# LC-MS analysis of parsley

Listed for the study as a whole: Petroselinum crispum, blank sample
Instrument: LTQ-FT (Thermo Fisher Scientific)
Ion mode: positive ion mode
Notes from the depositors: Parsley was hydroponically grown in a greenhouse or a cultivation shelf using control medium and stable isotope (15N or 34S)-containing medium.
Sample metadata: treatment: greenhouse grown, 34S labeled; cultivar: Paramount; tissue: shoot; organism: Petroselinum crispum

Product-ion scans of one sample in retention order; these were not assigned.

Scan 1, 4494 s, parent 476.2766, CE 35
305.2901 : 2,
335.4001 : 8,
336.2975 : 62,
416.2093 : 8,
459.2571 : 100

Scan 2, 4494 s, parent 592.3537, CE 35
191.0273 : 16,
209.0656 : 19,
234.9809 : 23,
253.1101 : 43,
265.1062 : 22,
281.0359 : 16,
297.0718 : 19,
322.8565 : 25,
323.9307 : 20,
325.0411 : 22,
367.0226 : 16,
414.9924 : 15,
558.0012 : 19,
558.9032 : 100

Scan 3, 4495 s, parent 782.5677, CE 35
340.2146 : 7,
341.0331 : 4,
356.2009 : 4,
433.2249 : 5,
462.1766 : 3,
502.2499 : 100,
503.0757 : 4,
520.4188 : 93,
599.4652 : 10,
672.5877 : 4,
691.8479 : 4,
757.5405 : 14,
763.5486 : 13,
764.3875 : 4

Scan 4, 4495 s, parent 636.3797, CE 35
190.8952 : 65,
207.0668 : 49,
219.0046 : 50,
235.0147 : 87,
251.0989 : 100,
263.1105 : 56,
279.0046 : 51,
294.9731 : 23,
322.9501 : 94,
338.8637 : 23,
350.9031 : 25,
367.0699 : 68,
410.9790 : 34,
600.9280 : 97

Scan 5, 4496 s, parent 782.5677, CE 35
271.2191 : 9,
283.1504 : 6,
403.3569 : 5,
455.2255 : 4,
502.4137 : 100,
503.4108 : 23,
520.3676 : 56,
599.4836 : 8,
621.6950 : 6,
651.3867 : 6,
725.2229 : 11,
731.1863 : 8,
751.1595 : 7,
765.6238 : 7

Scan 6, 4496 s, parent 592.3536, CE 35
190.9213 : 32,
219.0274 : 23,
234.8944 : 43,
235.9160 : 26,
251.0056 : 33,
252.0806 : 37,
264.1105 : 24,
278.8851 : 26,
323.0701 : 43,
324.0399 : 47,
368.1105 : 26,
413.9482 : 22,
557.3084 : 44,
558.0237 : 100

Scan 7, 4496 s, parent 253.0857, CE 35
128.9972 : 8,
150.9949 : 100,
167.0404 : 5,
169.1081 : 2,
171.1360 : 3,
179.0860 : 5,
185.0035 : 3,
194.9803 : 2,
197.0366 : 7,
207.1749 : 3,
217.2483 : 2,
225.0234 : 12,
235.1451 : 10,
238.1405 : 18

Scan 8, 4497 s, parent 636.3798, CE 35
191.0235 : 45,
207.0860 : 39,
219.0530 : 55,
234.9025 : 61,
251.1003 : 100,
263.1170 : 50,
279.0463 : 36,
294.9084 : 24,
323.0547 : 70,
338.7762 : 19,
366.9746 : 52,
410.9589 : 22,
412.8558 : 18,
600.9536 : 70

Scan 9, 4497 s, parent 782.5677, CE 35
407.3595 : 5,
455.0879 : 9,
502.3334 : 100,
503.4442 : 45,
520.5141 : 80,
599.5743 : 7,
600.7337 : 7,
612.3848 : 6,
625.6756 : 5,
673.7100 : 6,
680.7829 : 5,
695.4070 : 6,
724.4434 : 5,
737.5139 : 11

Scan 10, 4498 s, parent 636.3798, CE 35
190.9723 : 48,
207.0946 : 30,
218.9736 : 32,
234.9495 : 70,
250.9976 : 58,
252.1448 : 49,
262.9655 : 42,
264.0708 : 37,
278.9723 : 39,
322.9581 : 61,
324.0914 : 55,
366.9222 : 54,
367.9993 : 41,
601.9138 : 100

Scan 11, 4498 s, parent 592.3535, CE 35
190.9656 : 19,
193.0077 : 19,
234.9446 : 29,
236.0288 : 17,
252.0970 : 17,
253.1470 : 41,
265.0812 : 26,
278.9831 : 22,
280.9873 : 16,
323.0858 : 45,
325.0333 : 34,
366.9636 : 21,
369.0294 : 18,
558.7745 : 100

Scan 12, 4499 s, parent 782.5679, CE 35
354.1656 : 3,
447.2418 : 4,
451.0579 : 5,
502.4143 : 100,
519.8678 : 58,
520.5866 : 81,
552.5135 : 4,
588.3532 : 12,
597.8527 : 4,
599.8759 : 3,
693.5787 : 5,
696.0650 : 3,
738.7579 : 2,
750.6196 : 4

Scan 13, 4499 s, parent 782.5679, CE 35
283.0618 : 6,
429.4398 : 7,
474.5310 : 5,
488.1720 : 8,
495.2948 : 5,
502.4299 : 100,
503.4514 : 46,
520.4503 : 43,
521.4094 : 36,
589.2530 : 5,
599.6060 : 17,
600.4617 : 8,
651.2831 : 12,
765.5621 : 9

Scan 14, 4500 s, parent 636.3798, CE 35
191.0268 : 41,
207.0427 : 43,
219.0331 : 57,
234.9518 : 75,
251.0056 : 85,
252.0681 : 53,
264.1287 : 38,
278.9465 : 48,
323.0103 : 100,
324.0746 : 57,
367.0927 : 61,
367.9767 : 45,
601.1779 : 54,
602.0654 : 66

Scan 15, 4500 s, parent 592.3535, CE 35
221.1481 : 22,
234.8951 : 33,
236.0801 : 28,
237.0722 : 21,
253.0908 : 37,
265.0750 : 27,
279.1011 : 19,
297.0677 : 19,
323.0454 : 34,
323.9825 : 24,
325.0209 : 36,
366.7678 : 21,
558.1005 : 26,
558.9413 : 100

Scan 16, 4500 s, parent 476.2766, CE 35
262.1996 : 5,
305.3130 : 2,
335.2925 : 7,
336.3213 : 79,
416.2722 : 11,
459.1836 : 100

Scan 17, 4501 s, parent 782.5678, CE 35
286.9066 : 45,
371.1776 : 30,
502.5011 : 46,
503.7044 : 57,
504.4227 : 85,
521.3453 : 100,
522.2728 : 73,
524.3348 : 29,
545.9882 : 51,
588.0386 : 53,
622.2572 : 41,
650.2495 : 61,
683.0765 : 37,
741.6609 : 41

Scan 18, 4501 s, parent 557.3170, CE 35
226.2339 : 16,
357.3114 : 18,
373.2651 : 18,
383.4688 : 15,
388.4799 : 28,
427.3146 : 34,
465.5439 : 17,
467.1492 : 21,
475.4493 : 17,
483.2756 : 32,
527.3384 : 20,
529.3332 : 100,
539.1417 : 69,
539.7487 : 19

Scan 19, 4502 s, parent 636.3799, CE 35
191.0196 : 46,
207.1038 : 54,
220.0545 : 33,
234.9700 : 55,
235.9826 : 38,
251.0791 : 75,
252.0150 : 63,
264.0067 : 39,
278.7916 : 55,
323.0346 : 77,
366.8679 : 55,
368.0606 : 67,
601.4731 : 63,
602.1507 : 100

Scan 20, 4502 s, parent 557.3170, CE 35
250.1423 : 21,
267.1816 : 40,
407.2270 : 32,
418.0038 : 24,
440.2079 : 29,
467.4236 : 21,
483.5822 : 25,
484.3788 : 21,
491.2060 : 40,
505.1534 : 21,
519.6653 : 28,
526.6454 : 21,
539.5185 : 30,
540.5751 : 100

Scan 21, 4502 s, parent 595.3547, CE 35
235.1024 : 19,
236.0755 : 24,
253.0308 : 23,
254.0736 : 32,
265.1428 : 26,
266.1101 : 18,
281.1631 : 20,
301.2360 : 25,
324.2251 : 30,
325.0176 : 28,
368.1394 : 23,
415.9227 : 29,
559.1297 : 39,
559.9823 : 100

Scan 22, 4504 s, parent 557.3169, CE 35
207.0634 : 32,
251.1954 : 31,
269.2228 : 53,
296.8271 : 45,
325.1216 : 25,
343.8178 : 26,
358.2984 : 21,
369.0623 : 20,
453.6603 : 23,
491.9660 : 33,
525.1156 : 33,
527.3281 : 23,
529.4705 : 22,
539.2189 : 100

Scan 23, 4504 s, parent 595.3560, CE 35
192.9314 : 25,
208.9829 : 21,
221.1335 : 26,
253.0055 : 34,
254.0329 : 28,
265.2831 : 33,
280.2492 : 22,
301.1025 : 33,
324.0085 : 55,
325.0206 : 48,
326.1708 : 22,
368.0822 : 23,
559.6429 : 100,
560.3034 : 43

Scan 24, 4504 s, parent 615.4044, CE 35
209.0662 : 5,
221.2047 : 13,
371.2252 : 5,
389.3679 : 13,
391.4406 : 6,
417.4792 : 5,
429.3111 : 8,
505.4148 : 8,
509.2287 : 12,
523.4282 : 100,
541.4138 : 7,
557.6318 : 5,
579.3865 : 13,
597.4783 : 85

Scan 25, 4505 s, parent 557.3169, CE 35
223.0752 : 29,
271.0584 : 31,
315.6590 : 63,
344.9597 : 33,
371.0927 : 32,
430.4064 : 28,
491.4664 : 56,
504.6969 : 33,
513.9598 : 46,
522.3069 : 54,
539.5820 : 83,
540.3887 : 100,
541.1077 : 42,
549.7120 : 43

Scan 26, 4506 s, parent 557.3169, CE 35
294.9877 : 17,
331.8958 : 15,
356.9687 : 28,
425.2137 : 23,
454.7370 : 27,
457.3992 : 18,
464.1525 : 16,
483.3896 : 22,
502.6732 : 16,
503.4461 : 26,
511.4604 : 17,
529.4507 : 55,
538.4700 : 37,
539.4515 : 100

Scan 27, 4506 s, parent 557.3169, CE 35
252.8739 : 25,
308.1837 : 31,
341.0554 : 29,
348.1300 : 56,
359.1198 : 26,
388.1600 : 29,
416.8679 : 27,
434.4137 : 22,
476.9435 : 36,
498.1960 : 25,
512.2012 : 32,
523.3796 : 25,
540.1857 : 100,
549.0004 : 26

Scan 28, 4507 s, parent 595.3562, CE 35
220.9692 : 31,
234.8527 : 22,
237.0665 : 24,
253.1313 : 21,
254.0193 : 26,
278.8376 : 24,
298.0189 : 23,
301.1165 : 21,
323.9572 : 27,
325.0452 : 37,
326.0677 : 26,
367.4332 : 29,
559.0599 : 21,
559.7899 : 100

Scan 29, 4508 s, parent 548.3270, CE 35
190.9759 : 24,
206.9721 : 39,
219.0214 : 18,
235.1125 : 28,
251.0192 : 56,
263.1362 : 21,
278.9890 : 18,
295.0055 : 12,
306.9463 : 15,
322.9311 : 45,
338.7250 : 11,
350.8818 : 19,
512.3090 : 41,
513.0690 : 100

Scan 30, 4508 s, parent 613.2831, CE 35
251.1692 : 27,
269.1668 : 19,
311.1778 : 30,
313.2232 : 20,
327.3956 : 21,
391.1331 : 18,
405.3925 : 32,
438.6883 : 19,
473.0245 : 40,
501.4680 : 30,
507.4239 : 26,
515.2761 : 18,
543.3641 : 41,
595.4257 : 100

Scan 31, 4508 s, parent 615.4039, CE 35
211.1347 : 4,
221.1554 : 13,
249.2802 : 4,
287.2482 : 3,
389.2758 : 7,
411.3616 : 3,
429.2977 : 7,
505.3887 : 11,
509.3309 : 7,
523.3959 : 100,
541.4390 : 3,
557.7170 : 6,
579.6125 : 9,
597.3705 : 58

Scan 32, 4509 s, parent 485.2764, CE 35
193.0598 : 28,
278.8715 : 24,
325.2186 : 27,
327.2318 : 22,
329.1028 : 30,
339.0969 : 38,
353.3374 : 39,
407.3787 : 43,
419.3080 : 51,
424.2834 : 26,
425.3104 : 44,
427.1358 : 44,
467.3058 : 100,
476.2306 : 23

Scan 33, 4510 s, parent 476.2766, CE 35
243.1987 : 2,
261.2090 : 8,
271.1481 : 3,
272.1940 : 6,
335.2997 : 93,
415.2703 : 13,
433.2686 : 2,
458.2274 : 100,
459.3586 : 5

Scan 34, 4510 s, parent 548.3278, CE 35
191.0100 : 17,
207.0957 : 26,
219.1296 : 17,
235.0140 : 21,
251.1194 : 47,
263.1429 : 17,
278.9839 : 21,
294.9271 : 24,
307.0062 : 8,
322.8979 : 39,
350.9089 : 17,
394.8049 : 9,
512.1776 : 18,
512.9985 : 100

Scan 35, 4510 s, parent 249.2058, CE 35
114.9608 : 33,
116.9970 : 11,
132.8772 : 3,
172.9486 : 100,
175.0844 : 9,
202.9072 : 3,
207.1826 : 3,
213.1027 : 3,
221.1246 : 3,
231.0196 : 21,
234.1461 : 3

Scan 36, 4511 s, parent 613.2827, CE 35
234.8181 : 35,
354.4229 : 33,
355.4326 : 64,
423.3348 : 33,
465.3278 : 52,
470.9197 : 41,
495.3479 : 33,
539.3436 : 50,
553.3600 : 34,
560.1274 : 41,
567.5255 : 35,
571.1193 : 31,
594.5077 : 64,
595.5018 : 100

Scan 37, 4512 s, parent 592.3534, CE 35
190.9536 : 38,
207.1043 : 29,
219.0216 : 38,
234.9680 : 53,
251.0297 : 59,
263.0846 : 37,
278.9722 : 37,
294.9553 : 26,
323.0676 : 68,
350.9702 : 20,
367.0287 : 38,
412.9319 : 16,
555.9497 : 16,
556.8201 : 100

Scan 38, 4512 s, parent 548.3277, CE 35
191.0229 : 16,
207.0855 : 24,
219.0919 : 17,
234.9877 : 24,
251.0412 : 44,
263.1047 : 17,
279.0363 : 18,
294.9261 : 18,
306.9678 : 10,
322.9403 : 41,
350.9120 : 15,
394.8353 : 7,
511.9566 : 10,
512.8945 : 100

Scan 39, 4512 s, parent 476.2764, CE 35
261.2791 : 4,
271.0625 : 6,
272.1288 : 7,
335.3573 : 76,
415.2635 : 13,
426.9414 : 2,
441.0204 : 4,
458.1812 : 100,
459.3067 : 5

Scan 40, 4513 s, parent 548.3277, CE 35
191.0776 : 13,
207.0541 : 19,
219.0188 : 13,
234.9534 : 17,
251.0366 : 37,
262.9705 : 11,
278.9981 : 16,
294.9375 : 14,
322.9090 : 37,
350.9250 : 11,
470.9639 : 8,
512.1931 : 21,
512.9022 : 100,
513.9883 : 24

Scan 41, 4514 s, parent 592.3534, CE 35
191.0183 : 40,
207.0123 : 26,
219.0421 : 37,
234.9281 : 62,
251.0919 : 64,
263.0879 : 37,
278.9016 : 38,
295.0269 : 26,
323.0544 : 80,
350.9005 : 22,
367.0853 : 37,
413.0452 : 18,
556.1176 : 17,
556.9716 : 100

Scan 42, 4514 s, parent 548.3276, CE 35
191.0640 : 13,
207.0400 : 19,
218.9596 : 12,
234.9184 : 19,
251.1008 : 35,
263.0724 : 13,
278.9757 : 14,
294.9653 : 17,
322.9659 : 39,
350.9032 : 11,
470.8316 : 8,
512.2578 : 26,
512.9195 : 100,
514.0182 : 11

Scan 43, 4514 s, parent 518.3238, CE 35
184.0339 : 100,
500.3333 : 66

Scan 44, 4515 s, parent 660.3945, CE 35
445.3376 : 23,
463.3809 : 90,
589.1718 : 4,
607.4138 : 100,
625.0226 : 6,
642.3444 : 8

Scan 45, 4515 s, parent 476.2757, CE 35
272.2460 : 10,
335.2432 : 79,
415.1477 : 8,
441.0486 : 4,
456.9814 : 3,
458.1903 : 100,
459.3329 : 7,
466.9015 : 2

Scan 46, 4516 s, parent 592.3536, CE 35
191.0045 : 37,
207.0362 : 29,
218.9965 : 30,
234.9220 : 48,
251.0458 : 53,
263.0166 : 35,
278.9653 : 33,
295.0373 : 25,
322.9324 : 61,
351.0237 : 13,
366.9663 : 35,
394.7679 : 15,
412.8093 : 15,
556.8560 : 100

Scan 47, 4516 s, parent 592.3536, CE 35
191.0953 : 28,
219.0050 : 22,
220.0347 : 20,
234.9503 : 33,
235.9680 : 26,
251.0856 : 25,
252.1529 : 35,
264.0920 : 23,
322.9323 : 47,
324.0458 : 47,
366.9545 : 25,
368.1343 : 20,
557.0401 : 21,
557.9995 : 100

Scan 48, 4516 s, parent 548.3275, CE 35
191.0403 : 9,
207.1270 : 18,
219.0210 : 11,
234.9627 : 15,
251.1021 : 31,
263.1118 : 11,
279.1797 : 11,
295.0359 : 13,
322.8972 : 31,
350.8582 : 12,
441.0820 : 7,
470.8208 : 7,
512.0195 : 10,
512.9001 : 100

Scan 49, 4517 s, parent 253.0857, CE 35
129.0457 : 11,
150.9575 : 100,
164.9172 : 2,
179.0158 : 3,
185.1626 : 4,
197.1914 : 6,
225.1488 : 10,
235.0164 : 7,
238.1021 : 15

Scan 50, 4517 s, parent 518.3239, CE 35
184.0300 : 100,
500.3925 : 65

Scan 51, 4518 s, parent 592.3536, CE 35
190.9943 : 31,
207.0264 : 23,
220.0240 : 21,
235.0067 : 33,
236.0224 : 25,
250.9881 : 29,
252.1319 : 43,
264.1347 : 26,
279.0535 : 23,
322.9470 : 42,
324.0124 : 46,
368.1601 : 22,
557.1857 : 27,
558.0367 : 100

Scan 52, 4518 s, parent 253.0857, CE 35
103.0105 : 4,
123.0603 : 2,
128.9385 : 9,
151.0121 : 100,
152.1376 : 5,
167.0838 : 4,
179.0715 : 3,
182.1118 : 2,
197.1482 : 5,
207.1114 : 5,
211.1492 : 2,
225.1605 : 11,
235.1307 : 8,
238.0567 : 18

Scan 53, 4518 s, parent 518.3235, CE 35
184.0109 : 100,
500.3885 : 69

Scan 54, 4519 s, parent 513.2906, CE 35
193.1466 : 52,
289.9833 : 26,
298.1423 : 20,
350.1041 : 20,
351.3937 : 20,
383.3953 : 20,
397.4457 : 44,
439.1635 : 64,
449.6962 : 21,
451.5374 : 40,
455.2682 : 69,
481.5396 : 27,
495.2495 : 100,
503.0849 : 21

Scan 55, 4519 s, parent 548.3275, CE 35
191.0422 : 15,
209.1300 : 16,
234.9094 : 18,
251.0129 : 18,
251.9670 : 19,
253.1277 : 33,
278.9245 : 14,
323.1275 : 26,
324.1376 : 20,
324.9504 : 18,
353.0161 : 14,
513.2285 : 19,
513.9727 : 81,
514.9252 : 100

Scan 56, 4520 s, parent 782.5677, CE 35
263.0879 : 5,
355.2985 : 3,
393.1677 : 5,
436.4562 : 3,
446.3033 : 14,
502.4938 : 87,
520.3516 : 100,
581.3795 : 6,
599.3160 : 29,
667.6873 : 4,
692.1391 : 23,
694.4835 : 4,
740.1649 : 4,
763.3719 : 4

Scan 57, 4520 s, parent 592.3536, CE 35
191.0700 : 21,
234.9063 : 39,
235.9025 : 30,
251.0968 : 38,
252.1202 : 27,
263.0627 : 21,
279.2234 : 22,
322.9113 : 47,
323.9622 : 46,
367.0789 : 23,
368.0554 : 23,
413.9208 : 24,
557.3525 : 37,
558.0112 : 100

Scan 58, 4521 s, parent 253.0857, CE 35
103.0672 : 3,
129.0138 : 8,
151.0215 : 100,
152.0757 : 4,
169.1395 : 2,
177.1219 : 2,
179.1229 : 2,
194.0272 : 2,
197.1184 : 6,
207.1846 : 3,
225.2277 : 7,
235.1841 : 8,
238.0806 : 21,
239.0154 : 3

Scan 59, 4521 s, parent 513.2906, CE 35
280.9202 : 13,
313.2057 : 29,
323.1857 : 31,
345.2463 : 26,
353.2863 : 13,
365.3493 : 21,
368.3763 : 13,
381.8209 : 23,
383.3549 : 30,
399.4044 : 12,
431.7589 : 36,
469.5264 : 27,
481.4522 : 13,
495.1434 : 100

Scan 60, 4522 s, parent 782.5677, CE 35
226.1387 : 4,
271.9731 : 5,
308.9495 : 5,
444.9329 : 4,
473.2335 : 4,
502.3621 : 100,
520.4478 : 58,
522.4396 : 20,
599.6137 : 6,
620.6672 : 7,
722.4511 : 6,
763.3088 : 6,
764.6026 : 11,
765.6785 : 4

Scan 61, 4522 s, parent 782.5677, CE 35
270.9960 : 3,
403.3256 : 7,
462.2711 : 3,
502.4260 : 100,
503.3735 : 17,
520.4218 : 39,
521.3657 : 3,
581.2614 : 3,
600.4483 : 7,
632.9187 : 5,
651.2818 : 2,
709.5186 : 4,
737.4904 : 3,
747.8768 : 3

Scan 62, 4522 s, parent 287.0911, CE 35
202.3378 : 5,
202.9436 : 100

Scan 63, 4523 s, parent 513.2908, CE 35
329.2601 : 73,
377.0969 : 44,
394.9828 : 29,
397.3215 : 45,
411.1225 : 53,
425.4087 : 100,
431.8349 : 49,
439.1517 : 44,
453.5527 : 40,
457.3961 : 43,
469.3575 : 36,
481.2111 : 50,
489.5292 : 38,
513.2856 : 24

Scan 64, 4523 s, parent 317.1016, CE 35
231.0095 : 9,
232.2154 : 12,
233.0116 : 100

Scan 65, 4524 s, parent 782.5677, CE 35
254.2237 : 4,
298.9330 : 5,
341.0540 : 3,
404.1489 : 4,
446.4512 : 3,
502.4120 : 100,
520.4053 : 89,
573.4680 : 4,
597.4529 : 6,
599.4775 : 5,
623.2593 : 2,
710.5906 : 11,
719.2159 : 4,
764.3416 : 6

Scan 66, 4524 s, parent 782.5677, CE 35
469.0375 : 7,
502.4081 : 100,
503.4368 : 34,
505.3046 : 7,
520.3264 : 62,
521.1938 : 15,
521.8047 : 9,
546.5038 : 10,
580.3381 : 17,
600.5947 : 7,
651.2790 : 9,
739.6169 : 9,
756.4048 : 7,
764.8096 : 19

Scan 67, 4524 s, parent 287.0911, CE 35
202.9480 : 100

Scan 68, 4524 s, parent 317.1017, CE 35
231.0085 : 8,
232.1929 : 10,
233.0514 : 100

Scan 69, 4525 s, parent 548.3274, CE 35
190.9329 : 12,
209.0495 : 18,
234.9545 : 14,
251.0322 : 13,
252.0824 : 20,
253.1116 : 32,
265.0990 : 16,
297.0114 : 20,
323.0616 : 31,
324.0260 : 15,
325.1003 : 23,
352.9203 : 14,
514.1881 : 52,
514.9959 : 100

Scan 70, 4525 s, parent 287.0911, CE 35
203.0143 : 100

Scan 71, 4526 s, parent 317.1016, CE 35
231.0627 : 9,
233.0197 : 100

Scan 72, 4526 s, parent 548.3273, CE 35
191.0336 : 8,
209.0581 : 12,
234.9311 : 12,
237.0766 : 7,
251.0020 : 9,
252.1480 : 15,
253.1033 : 21,
265.1373 : 10,
322.8896 : 22,
323.9754 : 12,
325.0345 : 10,
352.9271 : 10,
472.8200 : 8,
514.7504 : 100

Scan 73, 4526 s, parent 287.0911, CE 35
203.0215 : 100,
203.9810 : 16

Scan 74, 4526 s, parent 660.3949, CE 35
427.4023 : 3,
445.3708 : 22,
463.3373 : 100,
607.3235 : 95,
624.8977 : 4,
642.3948 : 3

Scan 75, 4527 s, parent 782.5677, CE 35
389.1880 : 10,
404.1003 : 16,
455.4315 : 16,
502.2359 : 21,
503.2869 : 64,
504.3159 : 100,
522.0123 : 40,
622.2774 : 11,
643.6306 : 13,
652.3130 : 22,
682.3511 : 13,
685.3155 : 17,
724.5836 : 16,
736.2658 : 17

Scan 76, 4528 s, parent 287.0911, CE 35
203.0349 : 100,
204.0397 : 16

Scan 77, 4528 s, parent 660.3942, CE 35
445.3658 : 24,
463.3214 : 93,
589.1951 : 3,
606.8357 : 4,
607.4410 : 100,
625.1121 : 3

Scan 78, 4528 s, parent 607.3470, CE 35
195.0381 : 19,
267.1877 : 33,
269.1746 : 37,
271.0723 : 79,
285.2313 : 16,
321.2181 : 21,
339.2905 : 46,
377.3198 : 31,
395.2540 : 98,
463.3950 : 49,
475.1502 : 44,
479.3524 : 19,
571.3082 : 45,
589.2994 : 100

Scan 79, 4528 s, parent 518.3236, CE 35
184.0066 : 100,
185.0794 : 28,
271.1464 : 53,
433.1436 : 11,
475.2182 : 3,
501.3790 : 76

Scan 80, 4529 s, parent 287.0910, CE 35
203.0417 : 100,
204.0340 : 13

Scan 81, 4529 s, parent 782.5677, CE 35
297.1783 : 10,
404.2892 : 19,
449.3460 : 14,
474.5342 : 11,
502.5115 : 36,
503.4177 : 100,
504.3244 : 30,
521.3959 : 30,
522.4529 : 42,
525.2476 : 10,
596.4567 : 11,
601.6483 : 41,
643.6156 : 12,
766.2574 : 25

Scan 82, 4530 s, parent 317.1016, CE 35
231.0547 : 10,
232.0031 : 16,
233.0370 : 100,
234.0584 : 91

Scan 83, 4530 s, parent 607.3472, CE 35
267.1138 : 35,
269.2602 : 28,
271.1217 : 66,
321.2627 : 27,
339.2458 : 48,
377.3008 : 23,
395.1996 : 100,
463.3594 : 48,
464.1118 : 42,
475.2023 : 39,
529.2957 : 23,
553.4229 : 18,
571.4253 : 40,
589.4083 : 85

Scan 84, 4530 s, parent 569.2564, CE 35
319.3259 : 31,
339.2889 : 19,
353.1514 : 40,
361.2726 : 44,
367.3154 : 18,
391.7671 : 26,
439.4382 : 19,
443.2814 : 20,
464.2579 : 21,
481.0969 : 18,
502.4062 : 58,
524.9662 : 33,
550.6500 : 32,
551.3525 : 100

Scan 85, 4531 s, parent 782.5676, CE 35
387.2449 : 31,
406.7285 : 22,
453.3832 : 31,
502.5923 : 100,
503.3992 : 83,
504.6042 : 41,
521.3754 : 52,
522.3480 : 68,
618.1621 : 19,
622.5508 : 21,
643.5999 : 28,
650.4474 : 50,
654.4205 : 22,
697.7272 : 21

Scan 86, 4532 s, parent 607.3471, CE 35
267.2524 : 27,
269.2246 : 26,
271.1288 : 62,
339.1414 : 48,
377.2700 : 23,
395.2601 : 100,
463.3984 : 51,
464.1085 : 64,
464.7813 : 26,
475.0735 : 26,
479.2812 : 22,
553.3491 : 21,
571.4125 : 53,
589.4697 : 83

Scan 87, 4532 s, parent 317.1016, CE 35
231.0118 : 9,
232.1562 : 20,
233.0447 : 100,
234.0283 : 86

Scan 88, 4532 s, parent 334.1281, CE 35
195.2506 : 3,
196.1780 : 4,
236.1526 : 4,
239.0718 : 3,
264.3307 : 6,
274.1874 : 3,
287.1404 : 3,
306.1744 : 7,
314.1212 : 100,
315.3710 : 14,
316.1709 : 35,
317.0840 : 6,
322.8413 : 35,
331.1678 : 8

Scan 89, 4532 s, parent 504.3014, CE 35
163.1008 : 5,
207.0605 : 20,
219.2455 : 7,
251.0890 : 37,
263.1100 : 8,
278.8311 : 9,
294.8272 : 8,
338.6774 : 13,
351.1252 : 7,
422.9593 : 8,
461.0808 : 6,
468.3936 : 46,
469.0189 : 100,
486.2948 : 8

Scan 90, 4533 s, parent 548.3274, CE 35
190.9352 : 20,
207.0952 : 29,
219.0122 : 16,
234.8737 : 27,
251.1419 : 49,
263.0438 : 20,
279.0386 : 24,
294.9916 : 20,
322.9733 : 47,
350.9625 : 18,
441.0682 : 10,
470.9445 : 9,
512.4194 : 24,
513.0654 : 100

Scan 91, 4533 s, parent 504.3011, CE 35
190.9123 : 8,
207.0605 : 22,
251.0602 : 44,
263.0639 : 13,
278.8735 : 10,
294.9737 : 16,
338.6636 : 10,
350.8085 : 10,
394.9223 : 7,
397.0440 : 6,
426.3916 : 10,
427.0353 : 7,
468.3687 : 35,
469.0019 : 100
